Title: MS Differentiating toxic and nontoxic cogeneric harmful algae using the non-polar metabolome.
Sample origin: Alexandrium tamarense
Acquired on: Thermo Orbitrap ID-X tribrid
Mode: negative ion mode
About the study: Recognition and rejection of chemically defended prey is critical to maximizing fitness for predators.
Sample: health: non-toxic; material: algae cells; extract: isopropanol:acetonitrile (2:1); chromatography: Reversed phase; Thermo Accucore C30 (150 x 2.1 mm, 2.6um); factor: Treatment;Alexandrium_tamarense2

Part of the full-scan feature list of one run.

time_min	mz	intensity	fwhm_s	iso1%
1.81	719.365	2.2e5	7	-
1.81	513.344	8.1e5	49	37
1.81	170.833	4.7e5	4	-
1.81	520.350	4.5e5	6	-
1.81	707.438	2.1e5	14	-
1.81	675.430	2.1e5	4	-
1.81	685.362	2.0e5	10	-
1.81	683.347	1.9e5	12	-
1.81	519.311	1.8e5	3	-
1.81	559.340	1.8e5	7	-
1.82	371.316	9.0e5	7	28
1.82	567.353	4.5e5	44	42
1.82	655.406	3.7e5	28	-
1.82	423.236	3.6e5	6	-
1.82	593.369	2.5e5	22	-
1.82	684.441	2.2e5	12	-
1.82	156.981	2.0e5	13	-
1.83	379.285	8.6e5	7	30
1.83	555.353	6.2e5	50	36
1.83	395.244	5.1e5	7	-
1.83	613.395	5.0e5	37	-
1.83	581.369	5.0e5	21	-
1.83	521.350	3.9e5	8	-
1.83	681.422	3.4e5	22	58
1.83	643.406	3.3e5	27	-
1.83	711.433	2.8e5	15	-
1.83	551.243	2.6e5	5	-
1.83	503.315	2.4e5	13	-
1.83	353.214	2.3e5	7	-
1.83	533.209	2.1e5	4	-
1.83	383.259	1.9e5	4	-
1.83	613.359	1.8e5	8	-
1.83	669.368	1.8e5	9	-
1.84	539.360	1.2e6	34	34
1.84	527.360	1.1e6	12	41
1.84	443.338	1.1e6	11	24
1.84	429.322	1.1e6	12	28
1.84	583.385	9.0e5	29	-
1.84	569.369	8.4e5	20	-
1.84	609.400	7.7e5	24	-
1.84	595.385	7.5e5	8	-
1.84	525.345	6.9e5	38	-
1.84	313.275	6.6e5	6	-
1.84	471.333	5.5e5	25	-
1.84	557.369	5.1e5	25	-
1.84	611.380	4.8e5	25	39
1.84	551.360	4.5e5	25	36
1.84	506.162	3.9e5	4	-
1.84	640.414	3.2e5	6	-
1.84	637.396	3.1e5	9	-
1.84	529.376	3.1e5	12	-
1.84	470.321	3.0e5	24	-
1.84	641.336	2.9e5	17	-
1.84	709.417	2.6e5	14	-
1.84	449.236	2.5e5	6	-
1.84	909.450	2.4e5	7	-
1.84	385.215	2.4e5	5	-
1.84	601.395	2.4e5	12	-
1.84	723.433	2.1e5	18	-
1.84	764.397	2.0e5	3	-
1.84	679.406	2.0e5	14	-
1.84	727.427	2.0e5	32	-
1.84	753.516	2.0e5	4	-
1.84	687.433	1.9e5	3	-
1.84	600.383	1.9e5	2	-
1.84	494.358	1.9e5	14	-
1.84	505.331	1.7e5	6	-
1.84	715.464	1.6e5	4	-
1.85	707.470	1.2e6	4	43
1.85	509.349	8.8e5	31	33
1.85	495.334	7.3e5	43	-
1.85	669.422	5.5e5	9	39
1.85	515.360	3.6e5	17	-
1.85	487.365	3.2e5	8	-
1.85	517.331	3.1e5	20	-
1.85	608.380	3.0e5	6	-
1.85	685.417	3.0e5	13	-
1.85	480.342	2.3e5	8	-
1.85	712.472	2.1e5	9	-
1.85	652.415	1.9e5	7	-
1.85	753.443	1.8e5	14	-
1.85	667.352	1.8e5	6	-
1.86	449.164	9.4e5	5	26
1.86	686.182	9.0e5	6	-
1.86	571.385	5.7e5	36	-
1.86	625.395	5.5e5	26	46
1.86	554.377	4.9e5	26	-
1.86	159.975	4.4e5	14	-
1.86	706.474	3.6e5	3	-
1.86	699.432	3.1e5	22	-
1.86	743.459	2.1e5	19	-
1.86	613.341	1.9e5	4	-
1.86	597.310	1.9e5	7	-
1.86	515.324	1.6e5	6	-
1.86	589.351	1.6e5	7	-
1.87	627.411	6.3e5	32	-
1.87	712.947	5.8e5	8	-
1.87	687.176	3.3e5	7	-
1.87	429.359	3.2e5	6	-
1.87	614.399	2.4e5	17	-
1.87	573.356	2.2e5	6	-
1.87	610.331	2.0e5	3	-
1.87	755.459	1.9e5	22	-
1.87	466.326	1.8e5	20	-
1.87	799.485	1.8e5	7	-
1.87	508.374	1.6e5	4	-
1.88	457.354	7.6e5	12	28
1.88	413.177	6.7e5	5	25
1.88	496.337	3.1e5	6	-
1.88	697.417	2.6e5	22	-
1.88	501.381	2.4e5	17	-
1.88	741.443	2.2e5	22	-
1.88	524.337	2.0e5	3	-
1.88	529.412	1.9e5	6	-
1.89	627.320	2.4e5	18	-
1.90	755.408	1.0e6	4	36
1.90	536.372	7.6e5	4	-
1.90	1001.387	4.5e5	4	56
1.90	803.535	2.3e5	3	-
1.90	587.380	1.8e5	4	-
1.91	461.268	1.1e6	6	28
1.91	537.184	5.2e5	5	-
1.91	609.328	4.9e5	7	-
1.91	575.244	2.9e5	7	-
1.91	440.196	2.8e5	5	-
1.91	625.305	1.6e5	4	-
1.92	491.194	7.8e5	3	-
1.92	869.548	6.7e5	7	62
1.92	823.543	6.2e5	6	51
1.92	385.332	3.9e5	9	-
1.92	264.161	3.0e5	8	-
1.92	685.362	1.9e5	4	-
1.92	500.332	1.6e5	9	-
1.93	717.408	6.4e5	4	-
1.93	307.195	5.1e5	6	-
1.93	525.254	3.4e5	9	-
1.93	305.179	2.7e5	10	-
1.93	543.334	1.6e5	5	-
1.93	711.399	1.2e6	4	32
1.93	337.205	1.1e6	5	18
1.93	445.273	7.0e5	8	-
1.94	672.185	4.8e5	7	-
1.94	463.238	2.9e5	3	-
1.94	325.275	2.9e5	7	-
1.94	327.290	2.7e5	3	-
1.94	601.395	2.2e5	5	-
1.94	447.270	2.1e5	6	-
1.94	583.294	1.8e5	4	-
1.95	373.111	7.0e5	3	-
1.95	897.372	6.8e5	3	63
1.96	536.345	3.3e5	4	-
1.96	449.328	3.3e5	12	-
1.96	1299.541	2.4e5	2	-
1.96	446.276	1.6e5	9	-
1.97	1158.551	4.7e5	3	63
1.97	657.422	3.0e5	24	-
1.98	273.187	1.2e6	5	25
1.98	381.243	5.6e5	4	-
1.98	393.301	3.8e5	9	-
1.98	503.315	2.8e5	8	-
1.98	509.290	2.7e5	7	-
1.98	793.511	1.9e5	9	-
1.99	602.352	5.9e5	7	30
1.99	588.375	4.2e5	6	-
1.99	716.393	3.3e5	9	136
1.99	559.327	2.7e5	12	-
2.00	524.337	1.1e6	5	-
2.00	526.334	3.7e5	4	-
2.00	429.286	3.4e5	8	-
2.00	424.352	2.4e5	7	-
2.01	479.339	5.8e5	35	-
2.01	543.392	4.9e5	28	-
2.01	1513.098	4.1e5	3	112
2.01	477.254	3.2e5	3	-
2.01	594.409	2.5e5	18	-
2.01	337.275	2.2e5	17	-
2.01	708.477	2.0e5	3	-
2.02	762.944	1.1e6	6	-
2.02	315.218	2.8e5	5	-
2.02	629.348	2.6e5	7	-
2.02	1654.087	2.2e5	3	139
2.02	333.220	2.1e5	5	-
2.02	531.311	1.9e5	5	-
2.03	421.260	3.9e5	6	-
2.03	508.374	3.3e5	13	-
2.04	709.384	8.6e5	7	32
2.04	605.406	2.1e5	6	-
2.04	769.474	1.9e5	27	-
2.04	594.386	6.6e5	5	-
2.04	618.386	3.9e5	7	-
2.04	381.231	2.8e5	6	-
2.04	610.404	2.5e5	22	-
2.04	515.396	2.1e5	10	-
2.05	285.244	7.4e5	4	-
2.05	525.345	4.4e5	12	-
2.05	491.269	3.9e5	3	-
2.05	505.303	3.5e5	4	-
2.06	470.357	8.7e5	13	-
2.06	397.260	3.5e5	4	-
2.06	329.233	2.5e5	3	-
